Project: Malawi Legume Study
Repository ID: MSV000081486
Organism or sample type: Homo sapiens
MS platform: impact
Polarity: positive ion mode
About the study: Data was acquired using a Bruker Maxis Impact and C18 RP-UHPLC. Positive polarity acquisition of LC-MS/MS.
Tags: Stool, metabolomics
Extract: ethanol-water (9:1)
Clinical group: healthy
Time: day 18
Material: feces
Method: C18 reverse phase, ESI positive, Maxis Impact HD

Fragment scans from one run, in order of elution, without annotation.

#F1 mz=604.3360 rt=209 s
89.0652	56
133.0912	26
177.1131	61
210.1094	25
364.3324	43
443.6850	26
478.6796	26
507.6620	25
523.6434	25
569.3551	26
575.0767	27
593.8483	29
598.5173	26
601.3353	64
601.8508	88
602.0406	33
602.3800	33
604.3379	999

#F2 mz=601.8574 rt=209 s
87.0479	451
89.0660	999
232.1250	516
243.1447	483
259.0988	548
285.1212	403
287.1439	467
394.0259	532
430.1927	451
459.9874	532
474.9896	435
487.3296	483
519.9194	435
550.1047	500
556.9478	806
561.7124	500
580.4843	467
601.8619	935

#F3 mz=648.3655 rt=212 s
135.1077	33
178.1199	32
188.1116	31
227.1121	31
254.1433	66
269.0168	44
315.1530	36
543.9890	49
556.3571	41
622.0350	35
637.3755	42
638.3784	43
641.0010	32
645.0187	83
645.3461	36
645.8625	66
646.3569	70
648.3609	999

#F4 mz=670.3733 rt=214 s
166.0959	50
204.0921	62
234.1349	53
331.9560	65
343.1144	59
437.2436	54
590.0272	51
602.0274	61
621.9796	95
622.0192	96
641.4941	53
657.3207	51
659.3904	87
667.3682	72
667.8955	173
668.3372	65
668.4030	82
670.3773	999

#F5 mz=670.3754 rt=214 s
133.0910	123
177.1129	133
204.0972	111
245.9377	98
308.1640	98
320.1852	107
324.0685	120
539.9880	107
550.9857	107
603.0112	101
622.0274	474
640.9828	152
641.4946	114
650.0422	107
667.8979	218
668.3843	104
668.4265	139
670.3799	999

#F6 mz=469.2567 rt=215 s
141.0536	98
166.0970	112
180.1109	112
191.0937	140
221.1256	112
245.8326	102
283.0759	140
298.1672	109
328.7609	154
341.2380	133
347.9106	102
370.9572	179
401.6568	105
425.9587	175
434.1791	144
448.0979	123
467.2573	698
469.2618	999

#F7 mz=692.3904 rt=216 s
89.0658	53
209.1113	43
276.1564	71
309.1971	44
351.0982	44
447.9486	46
602.0298	49
622.0368	99
629.2712	44
667.5126	46
669.6585	43
681.3978	85
681.8872	54
689.3776	48
689.9214	148
690.3661	115
690.4116	54
692.3940	999

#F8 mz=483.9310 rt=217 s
166.0935	145
167.1095	97
172.0752	89
195.1381	86
205.0911	99
211.1490	91
285.1125	86
321.1274	89
416.1932	126
429.9192	89
453.5238	89
457.6520	105
462.5384	89
464.2822	105
481.1362	91
481.9302	569
482.2632	454
483.9352	999

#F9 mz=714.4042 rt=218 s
117.0956	57
147.1203	51
177.1159	109
243.1618	53
265.1662	53
350.0456	58
405.1740	58
419.0049	51
501.2365	55
521.2179	64
602.0270	84
622.0251	148
644.0213	67
653.4305	51
703.4315	55
708.8746	55
711.9140	157
714.4048	999

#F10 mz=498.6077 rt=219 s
119.0915	74
133.0898	87
144.0829	93
162.1149	108
166.0931	167
190.9578	74
207.0521	106
210.1218	78
243.1415	74
280.0893	74
389.1187	100
393.1385	97
425.2550	78
432.1529	76
445.2873	72
496.5972	600
496.9370	392
498.6080	999

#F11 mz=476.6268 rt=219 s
80.0603	358
87.0484	197
89.0647	577
90.0672	250
102.0709	512
111.0741	139
124.0873	509
133.0906	999
146.0962	108
155.1018	290
168.1055	240
177.1163	308
196.0193	111
199.1281	302
221.1411	108
271.0800	111
377.2211	130
412.9830	133

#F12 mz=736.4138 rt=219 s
177.1119	112
298.1784	112
342.7055	149
391.1134	122
401.1181	95
422.1729	98
426.0724	108
452.1300	98
528.9891	119
552.2158	108
611.1807	102
622.0343	264
659.4067	98
703.9306	132
733.3977	142
733.7298	102
733.9606	186
736.4203	999

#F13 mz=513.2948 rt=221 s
80.0588	231
89.0664	559
90.0696	243
124.0850	208
133.0900	999
146.1001	463
166.0961	316
177.1170	679
178.1193	166
188.1089	355
193.0790	147
210.1217	513
213.7926	216
240.1139	150
276.1569	150
456.4705	216
511.2751	995
511.6074	498

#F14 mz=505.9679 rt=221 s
80.0608	190
87.0487	77
89.0643	999
99.9963	108
102.0729	93
124.0846	374
133.0896	551
144.0806	101
146.0984	95
155.1027	106
157.0979	80
175.0908	96
177.1144	466
188.1087	98
195.0099	82
199.1206	121
200.1392	96
243.1564	100

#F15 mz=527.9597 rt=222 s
106.0597	64
133.0887	216
166.0912	95
192.1045	74
197.0794	84
233.1315	66
234.0741	62
245.0320	62
265.1509	164
271.1545	84
309.1694	86
386.7065	64
399.0121	78
419.2270	76
497.8573	84
525.9561	487
526.2878	296
527.9613	999

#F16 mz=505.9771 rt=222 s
89.0653	776
102.0740	245
107.0751	111
124.0629	81
124.0868	272
131.0720	77
133.0889	835
134.0960	74
146.0975	208
155.1030	363
177.1149	999
178.1159	100
199.1287	138
221.1401	229
250.8073	134
316.0429	79
351.9564	72
447.2588	77

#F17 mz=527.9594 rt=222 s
133.0904	121
144.0837	61
155.1047	67
159.0488	73
166.0944	115
177.1183	153
188.1098	111
210.1217	61
243.1440	88
254.1469	65
277.0883	67
364.3668	63
468.2019	67
511.5984	69
525.7605	155
525.9500	259
526.2832	269
527.9609	999

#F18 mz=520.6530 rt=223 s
80.0613	114
89.0647	999
102.0721	161
117.0941	66
124.0856	179
133.0895	604
146.0969	251
155.1042	493
164.1091	54
166.0977	57
168.1086	88
175.0992	117
177.1163	570
188.1046	65
199.1293	139
221.1408	335
243.1565	100
265.1394	75

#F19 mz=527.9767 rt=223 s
89.0645	759
124.0610	131
124.0866	253
133.0884	999
144.0815	262
166.0941	347
168.1125	180
175.0984	125
177.1141	350
188.1062	469
208.1258	134
210.1158	292
221.1415	393
232.1341	295
265.1690	198
392.9900	125
525.9573	277
526.2909	271

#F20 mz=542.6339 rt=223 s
148.0916	69
234.1335	63
235.8035	65
283.1295	62
295.1778	62
315.0933	82
430.0803	62
456.0015	60
479.2514	63
501.8043	60
519.0591	67
525.9463	85
531.2637	63
532.4370	63
540.2563	89
540.6257	466
540.9670	196
542.6352	999

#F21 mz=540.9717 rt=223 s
89.0659	217
90.0705	274
133.0910	217
166.0978	285
170.1064	176
188.1126	264
189.0437	181
201.1229	181
251.0816	212
254.1479	228
265.1651	212
309.1682	166
324.8761	166
360.0733	243
376.2186	171
522.9355	254
538.3972	274
540.9642	999

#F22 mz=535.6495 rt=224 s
80.0607	159
89.0644	459
102.0744	150
111.0771	252
117.0959	79
124.0855	315
133.0890	999
146.0990	138
155.1013	272
175.1025	89
177.1141	493
188.1053	109
199.1290	97
221.1423	340
232.1338	170
239.1273	91
487.5497	89
508.4204	79

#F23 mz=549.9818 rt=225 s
89.0654	778
102.0740	300
124.0867	309
133.0902	999
144.0841	131
166.0925	254
175.0936	268
177.1173	538
188.1070	369
210.1184	382
221.1397	445
232.1339	284
254.1548	229
265.1639	147
276.1553	254
307.1712	147
485.4636	128
547.3491	180

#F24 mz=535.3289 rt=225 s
80.0599	344
87.0475	176
89.0653	837
90.0680	107
102.0775	182
124.0853	445
133.0910	999
146.1003	123
155.1027	322
160.1218	84
177.1149	739
199.0958	110
199.1272	424
221.1410	194
250.8087	84
298.1713	96
337.2545	98
490.9057	98

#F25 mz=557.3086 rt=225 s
89.0641	383
124.0859	139
133.0893	228
144.0847	174
146.0940	142
152.8988	104
166.0921	262
177.1163	228
188.1047	193
199.1278	177
199.1693	131
210.1210	284
221.1415	134
232.1393	182
463.7393	126
555.2972	742
555.6443	195
557.3080	999

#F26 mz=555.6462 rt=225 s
89.0654	999
102.0729	668
124.0872	357
133.0890	992
155.1019	589
166.0949	939
175.1004	324
177.1175	873
188.1078	635
199.1283	503
210.1272	364
221.1362	331
232.1301	410
283.1753	410
397.2087	258
510.0266	271
550.3232	304
555.6425	820

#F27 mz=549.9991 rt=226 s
80.0597	155
87.0499	177
89.0654	529
102.0716	174
124.0856	180
133.0899	999
144.0811	97
146.1014	234
155.1054	341
166.0951	91
177.1164	592
199.1290	203
221.1435	263
222.1504	80
230.1569	77
232.1295	81
243.1552	195
265.1635	83

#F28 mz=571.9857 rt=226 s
89.0665	52
124.0844	44
133.0903	39
144.0779	56
177.1190	51
188.1027	44
205.9470	52
210.1252	57
227.1062	54
234.1276	44
254.1557	39
338.1669	37
459.5635	50
564.6556	130
564.9934	62
569.9839	186
570.3121	219
571.9841	999

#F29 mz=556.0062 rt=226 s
80.0622	179
89.0654	871
102.0747	146
133.0888	999
144.0826	213
166.0919	271
177.1136	251
188.1028	235
199.1313	85
207.1429	96
210.1179	211
221.1436	159
228.8017	87
246.0610	90
339.1731	94
434.9903	87
535.3314	99
554.2536	90

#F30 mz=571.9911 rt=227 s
80.0586	165
89.0648	361
102.0724	158
133.0905	706
134.0937	149
166.0963	381
168.1141	144
177.1156	404
188.1069	559
199.1358	130
210.1202	175
214.1274	135
232.1335	168
276.1574	128
309.2018	128
569.9812	297
570.3112	427
571.9859	999

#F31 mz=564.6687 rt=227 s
80.0597	410
87.0500	168
89.0649	999
102.0729	230
124.0866	204
133.0902	927
146.0983	154
155.1057	294
164.1042	162
175.0980	288
177.1161	839
188.1049	182
199.1260	470
210.1187	112
221.1418	270
243.1529	368
265.1649	132
309.1789	170

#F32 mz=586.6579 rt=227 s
89.0658	59
133.0879	128
199.1252	42
210.1179	50
211.1253	100
232.1319	72
243.1210	43
246.9330	35
269.1311	75
325.1861	37
343.1653	999
344.1716	73
353.1861	35
409.1626	49
558.0212	37
584.6546	299
584.9989	255
586.6619	755

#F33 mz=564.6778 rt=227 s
80.0606	145
87.0489	113
89.0658	584
102.0734	202
117.0969	124
124.0866	311
133.0905	999
144.0808	87
155.1047	490
175.1012	93
177.0803	79
177.1151	915
178.1147	85
188.1102	87
199.1305	278
219.1272	101
221.1416	433
265.1610	89

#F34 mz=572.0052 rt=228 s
89.0649	814
90.0662	133
102.0743	315
124.0847	142
133.0901	999
134.0877	130
146.1065	130
177.1156	312
188.1074	507
210.0977	155
221.1400	297
232.1332	263
276.1355	155
287.1707	170
349.1875	155
525.0309	235
569.3152	139
570.3079	198

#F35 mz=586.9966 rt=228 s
89.0640	62
107.0742	53
133.0889	118
144.0790	125
146.0980	62
164.0718	58
166.0945	87
177.1143	155
188.1068	66
210.1220	122
221.1347	89
343.1655	999
344.1717	66
558.0189	81
584.6556	149
584.9820	57
585.3259	85
586.9974	421

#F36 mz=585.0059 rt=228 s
89.0648	999
133.0910	661
144.0785	117
155.1056	269
166.0932	380
177.1141	619
190.1199	156
210.1229	324
213.7882	169
221.1443	431
232.1302	117
236.1335	126
309.1660	126
331.1742	123
343.1641	260
378.0225	143
558.0173	227
579.9935	136

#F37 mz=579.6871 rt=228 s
80.0598	209
87.0492	188
89.0649	955
102.0741	254
107.0740	74
124.0841	163
133.0895	999
134.0940	103
146.0984	249
155.1039	410
164.1074	90
168.1165	120
177.1159	911
199.1283	299
219.1176	74
221.1395	206
243.1509	110
265.1635	71

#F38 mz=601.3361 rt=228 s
89.0659	190
132.8695	74
133.0894	132
144.0830	157
166.0934	239
177.1131	117
188.1079	139
232.1331	91
269.9365	61
283.1757	87
384.1018	58
442.9856	59
455.0840	61
473.1751	61
573.2986	59
599.3315	198
599.6614	280
601.3367	999

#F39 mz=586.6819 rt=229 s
89.0649	297
124.0842	83
133.0910	269
144.0830	75
177.1154	225
188.1026	70
199.1282	69
210.1195	180
221.1362	142
269.1221	73
283.1815	69
301.8409	75
309.1886	103
343.1674	999
344.1710	75
568.6258	81
584.6583	130
585.0079	85

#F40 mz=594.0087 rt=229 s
89.0657	149
102.0740	32
124.0858	36
133.0879	124
136.0804	30
144.0829	88
177.1172	91
188.1048	55
199.1285	31
211.1260	52
221.1400	32
343.1670	999
344.1691	232
345.1739	62
466.2321	34
467.2399	70
591.3196	350
592.3229	246

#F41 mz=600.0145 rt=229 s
89.0662	772
117.0886	293
124.0857	455
133.0874	999
166.0945	987
177.0949	323
177.1162	658
210.1203	443
221.1429	927
254.1467	233
262.1230	323
265.1664	305
276.1617	335
293.1570	233
294.1506	269
437.2455	389
594.0222	377
594.3412	341

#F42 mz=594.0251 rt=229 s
80.0605	59
87.0497	104
89.0653	364
102.0714	62
124.0849	102
133.0904	458
146.0978	75
155.1049	122
164.0764	50
177.1154	322
211.1248	61
221.1418	146
265.1620	52
343.1673	999
344.1732	367
466.2352	56
591.3170	677
592.3204	324

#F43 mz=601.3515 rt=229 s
80.0582	326
89.0654	867
133.0894	999
144.0819	719
166.0923	709
177.1194	596
188.1068	209
210.1207	428
211.1210	296
221.1410	530
243.1478	423
254.1493	301
256.1634	209
265.1430	209
309.1951	240
592.2259	219
599.3276	571
599.6677	954

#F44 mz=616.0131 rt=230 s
212.9158	252
228.9123	165
243.9427	343
245.9392	742
246.9222	313
247.9332	267
248.9168	162
254.9266	201
269.9398	177
287.9467	249
289.9447	320
332.9372	168
351.9626	161
413.9814	215
477.9846	185
540.0070	261
614.3430	285
616.0107	999

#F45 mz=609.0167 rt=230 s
89.0660	888
102.0726	204
133.0911	615
134.0943	200
137.0659	183
155.1049	187
177.1159	505
180.1067	560
181.1094	460
188.1045	505
221.1425	515
232.1297	353
263.1424	194
265.1465	207
298.1711	207
303.1730	999
324.1811	169
591.9962	315

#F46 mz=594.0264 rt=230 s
89.0648	234
102.0723	98
133.0904	262
146.0963	71
155.1031	103
164.0707	50
177.1156	186
199.1290	67
221.1387	132
243.1559	70
265.1684	42
343.1662	999
344.1678	234
345.1689	68
466.2384	61
467.2404	60
591.3158	720
592.3207	347

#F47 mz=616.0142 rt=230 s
89.0646	524
133.0900	436
177.1157	202
188.1088	241
243.9406	241
245.9398	570
246.9219	338
247.9347	220
265.9485	200
269.9405	213
274.9337	230
287.9485	218
331.9503	229
393.9689	423
413.9765	268
475.9956	268
540.0093	213
616.0134	999

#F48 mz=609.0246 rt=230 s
80.0605	436
87.0483	113
89.0659	999
102.0737	491
124.0867	238
133.0900	857
146.0990	177
155.1048	240
164.1104	131
177.1149	925
180.1031	589
199.1294	403
221.1433	334
243.1572	401
265.1662	268
303.1732	554
320.1865	164
484.2454	122

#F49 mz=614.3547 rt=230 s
89.0649	999
90.0679	220
102.0739	350
117.0943	185
133.0885	744
155.1057	245
166.0949	335
177.1150	989
188.1075	425
199.1355	360
210.1236	564
221.1369	285
283.1715	200
326.1028	210
327.0105	200
352.8367	185
589.2927	250
614.3533	729

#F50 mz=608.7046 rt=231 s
87.0493	108
89.0653	603
102.0731	77
113.0657	77
117.0940	71
124.0855	298
133.0898	999
146.0969	201
155.1042	192
177.1164	610
180.1022	166
199.1297	357
221.1411	362
232.1283	70
243.1533	86
265.1703	72
298.1627	64
303.1755	189

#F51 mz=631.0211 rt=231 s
89.0661	384
102.0736	139
133.0889	265
144.0818	285
146.0956	103
166.0976	127
177.1180	277
210.1202	148
232.1343	119
236.1391	77
286.7674	91
300.1968	91
353.2207	93
371.3163	75
628.6826	150
629.0204	235
629.3671	133
631.0214	999

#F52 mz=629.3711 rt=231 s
89.0660	642
102.0727	430
117.0952	450
120.0852	233
133.0911	999
144.0789	487
146.0945	326
177.1169	921
188.1095	611
210.1236	254
212.1372	295
221.1458	492
254.1483	254
265.1490	248
298.6800	326
301.8466	264
316.8565	254
629.3660	388

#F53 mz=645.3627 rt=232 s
133.0918	202
177.1231	78
179.0470	100
210.1248	135
219.1215	74
234.1217	70
243.1532	72
301.8442	111
397.2964	70
479.2446	70
603.3253	91
637.3873	113
638.0276	165
643.0247	72
643.2694	76
643.3493	339
643.6949	424
645.3664	999

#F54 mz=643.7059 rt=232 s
89.0655	999
133.0890	228
144.0817	533
166.0951	378
177.1187	383
199.1262	192
232.1295	217
271.3152	202
375.2179	197
537.2039	233
560.3218	212
602.0191	508
631.7200	202
637.9686	243
638.6968	192
639.3524	197
641.0018	285
641.4733	300

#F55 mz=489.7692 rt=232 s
89.0649	456
124.0865	283
129.0609	173
133.0897	762
166.0975	423
177.0822	137
177.1143	236
188.1026	193
191.7771	156
207.0592	127
225.1166	137
251.0943	133
272.0245	130
417.2505	153
428.8640	137
438.2368	143
488.2632	613
489.7660	999

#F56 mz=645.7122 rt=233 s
80.0605	121
89.0660	344
102.0632	84
131.0731	80
133.0900	664
134.1017	69
144.0824	104
155.1054	84
177.1161	414
188.1038	208
207.0536	67
210.1160	149
245.0779	69
265.1451	72
287.1375	79
295.8390	70
643.7076	111
644.0106	999

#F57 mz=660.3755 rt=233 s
89.0661	70
177.1146	52
196.0888	58
199.1266	90
200.1092	67
221.1208	70
221.1471	79
236.1535	80
258.1501	83
331.2092	52
602.0150	52
641.0148	105
642.2972	79
645.3174	62
658.0318	99
658.3638	212
658.6976	196
660.3770	999

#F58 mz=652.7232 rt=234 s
80.0615	81
89.0655	656
102.0708	97
117.0961	69
131.0742	78
133.0899	687
144.0831	86
155.0985	84
168.1118	157
177.1153	999
178.1200	75
188.1050	140
199.1284	293
221.1393	378
232.1287	109
243.1532	151
265.1606	99
353.2126	106

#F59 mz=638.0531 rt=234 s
80.0594	195
89.0648	690
102.0711	266
117.0960	247
124.0878	244
131.0707	152
133.0913	999
155.0963	371
172.9475	127
175.1002	216
177.1157	566
190.1239	223
199.1299	418
221.1386	519
254.1490	136
265.1642	334
602.0196	467
635.3420	155

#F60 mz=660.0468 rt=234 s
89.0640	535
102.0713	145
124.0855	162
131.0746	233
133.0895	999
134.0939	132
166.0896	176
177.1141	500
188.1068	362
199.1250	176
210.1142	203
232.1343	178
233.0694	126
276.1560	200
602.0156	241
641.0011	236
658.0433	236
660.0370	678

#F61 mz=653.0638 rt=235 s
80.0619	171
87.0478	267
89.0654	846
102.0712	297
117.0936	114
124.0841	430
133.0889	999
146.0957	134
155.1033	717
164.1113	220
166.0952	339
177.1144	843
190.1230	178
199.1242	116
221.1375	534
287.1812	126
371.2223	223
622.0267	114

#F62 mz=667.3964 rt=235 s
87.0487	150
89.0649	999
102.0740	241
117.0987	198
124.0833	316
131.0735	158
133.0896	900
146.0905	163
155.1040	370
166.0922	147
177.1121	488
188.1079	233
199.1272	300
221.1433	447
243.1495	158
265.1660	346
622.0197	340
667.3868	158

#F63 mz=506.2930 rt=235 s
80.0587	194
87.0467	147
89.0663	952
102.0724	341
124.0859	320
133.0895	999
144.0836	173
146.0970	156
155.1019	215
166.0933	356
168.1132	270
175.0958	170
177.1145	761
188.1043	300
199.1252	179
210.1166	294
221.1402	409
262.1273	150

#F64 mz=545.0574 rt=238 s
89.0652	930
102.0726	809
124.0848	505
133.0911	999
144.0791	173
146.0988	479
152.0660	187
166.0925	342
177.1157	793
188.1065	335
199.1314	214
210.1202	268
221.1393	415
232.1343	164
243.1514	211
543.2798	304
543.5472	503
545.0498	536

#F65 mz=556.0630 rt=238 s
89.0651	334
102.0733	161
124.0861	166
133.0895	505
144.0809	147
155.1050	151
166.0939	353
177.1158	417
188.1066	335
199.1302	118
210.1189	301
219.1138	125
221.1427	184
232.1322	213
265.1419	114
554.3069	269
554.5595	420
556.0653	999

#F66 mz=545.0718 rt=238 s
80.0596	209
87.0496	250
89.0647	937
102.0733	386
124.0851	278
133.0904	999
144.0793	126
146.0968	243
155.1050	175
166.0939	90
168.1125	90
177.1152	864
199.1344	120
221.1421	191
232.1228	97
233.7909	85
393.2095	77
543.2925	105

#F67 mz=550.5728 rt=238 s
80.0596	102
87.0497	140
89.0648	999
102.0739	171
131.0768	96
133.0910	791
144.0823	307
146.0962	126
166.0903	177
175.0882	133
177.1148	492
188.1092	165
221.1395	137
232.1300	88
233.0758	108
251.0839	98
265.1712	93
279.8232	83

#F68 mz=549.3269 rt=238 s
80.0598	485
89.0655	746
102.0735	267
122.0720	121
124.0832	326
133.0912	999
144.0824	539
146.0974	113
155.1032	274
166.0930	278
177.1157	291
188.1026	194
190.1264	111
199.1267	338
207.0540	119
210.1175	301
221.1400	297
263.1498	111

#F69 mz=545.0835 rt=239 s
80.0605	205
87.0507	126
89.0655	834
102.0723	505
124.0858	290
133.0900	999
146.0979	287
155.1048	434
164.1093	70
166.0898	66
168.1120	163
175.0912	68
177.1163	939
178.1183	93
199.1290	177
221.1435	313
243.1546	66
265.1669	96

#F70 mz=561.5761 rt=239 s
80.0604	206
89.0655	999
102.0732	309
124.0839	374
133.0911	892
144.0810	179
146.0983	197
155.1024	246
166.0967	360
168.1122	112
177.1166	539
199.1234	116
207.0584	112
210.1173	202
221.1383	182
232.1328	150
243.1537	117
254.1460	160

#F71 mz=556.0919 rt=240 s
80.0604	133
87.0513	185
89.0654	999
102.0723	230
111.0742	110
124.0851	182
133.0899	776
146.0979	260
155.1046	140
168.1118	67
177.1161	404
188.1053	86
190.1241	72
199.1307	137
221.1395	618
243.1507	73
265.1710	80
283.1823	52

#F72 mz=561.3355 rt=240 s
80.0613	239
89.0665	729
124.0826	265
131.0764	262
133.0916	999
134.0931	212
144.0810	425
146.0994	223
166.0955	286
177.1161	799
188.1064	265
204.7794	246
210.1228	246
221.1432	218
254.1459	225
265.1688	202
287.1812	233
437.2430	163

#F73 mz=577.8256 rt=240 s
80.0619	129
87.0485	136
89.0653	999
102.0708	174
124.0871	297
133.0908	677
144.0773	240
146.0975	179
155.1047	208
166.0965	241
177.1181	676
188.1077	246
210.1186	289
221.1360	219
232.1303	223
243.1541	213
576.3165	146
577.8215	535

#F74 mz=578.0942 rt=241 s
87.0512	118
89.0654	703
102.0726	287
124.0856	515
131.0732	89
133.0907	999
144.0809	107
146.0992	287
155.1027	269
166.0916	118
168.1124	182
177.1161	737
178.1183	92
199.1294	236
210.1194	91
221.1425	287
232.1326	97
265.1682	107
